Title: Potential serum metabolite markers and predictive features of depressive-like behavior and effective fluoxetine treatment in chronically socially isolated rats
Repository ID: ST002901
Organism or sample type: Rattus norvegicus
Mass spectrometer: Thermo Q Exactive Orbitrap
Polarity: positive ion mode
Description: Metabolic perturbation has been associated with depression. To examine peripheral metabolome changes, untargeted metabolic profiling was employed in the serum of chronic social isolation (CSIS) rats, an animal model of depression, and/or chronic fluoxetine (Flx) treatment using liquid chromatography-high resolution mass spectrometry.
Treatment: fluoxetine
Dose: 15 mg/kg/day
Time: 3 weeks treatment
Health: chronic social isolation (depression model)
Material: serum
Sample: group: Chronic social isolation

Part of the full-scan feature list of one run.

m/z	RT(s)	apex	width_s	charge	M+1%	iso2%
85.0282	572	4.1e5	16	-	-	-
221.0913	572	3.5e5	19	-	-	-
127.0386	572	3.1e5	16	-	-	-
146.0808	572	1.9e5	36	-	-	-
97.0282	572	1.5e5	16	-	-	-
199.0941	572	7.8e4	16	-	-	-
125.0706	572	5.9e4	29	-	-	-
186.9296	572	4.7e4	13	-	-	-
120.1016	576	1.6e6	16	-	-	-
131.0893	576	1.2e6	10	-	-	-
512.3335	576	1.1e6	19	1	27	-
142.0859	576	5.3e5	16	-	-	-
600.3283	576	3.5e5	10	-	-	-
328.1380	576	3.2e5	26	1	22	-
203.0520	576	3.2e5	13	-	-	-
111.0551	576	2.8e5	26	-	-	-
279.1331	576	2.1e5	19	1	32	-
133.0606	576	1.9e5	32	-	-	-
192.1014	576	1.3e5	26	-	-	-
310.1273	576	1.3e5	16	-	-	-
258.1327	576	1.2e5	16	-	-	-
290.1224	576	9.0e4	16	-	-	-
176.1277	576	7.7e4	16	-	-	-
85.0840	576	7.5e4	23	-	-	-
74.0235	579	1.3e6	10	-	-	-
76.0756	579	1.0e6	13	-	-	-
64.0158	579	9.1e5	29	-	-	-
576.3277	579	8.6e5	10	-	-	-
592.3230	579	8.0e5	13	1	34	-
80.0493	579	7.6e5	13	-	-	-
249.0081	579	7.5e5	10	-	-	-
758.5668	579	6.3e5	16	1	50	-
277.0884	579	5.2e5	13	-	-	-
810.5979	579	4.1e5	16	1	56	-
114.0913	579	3.6e5	16	-	-	-
159.0913	579	3.4e5	23	-	-	-
782.5664	579	3.3e5	16	1	44	-
786.5986	579	3.2e5	16	1	46	17
558.3173	579	2.5e5	10	-	-	-
60.0557	579	2.1e5	16	-	-	-
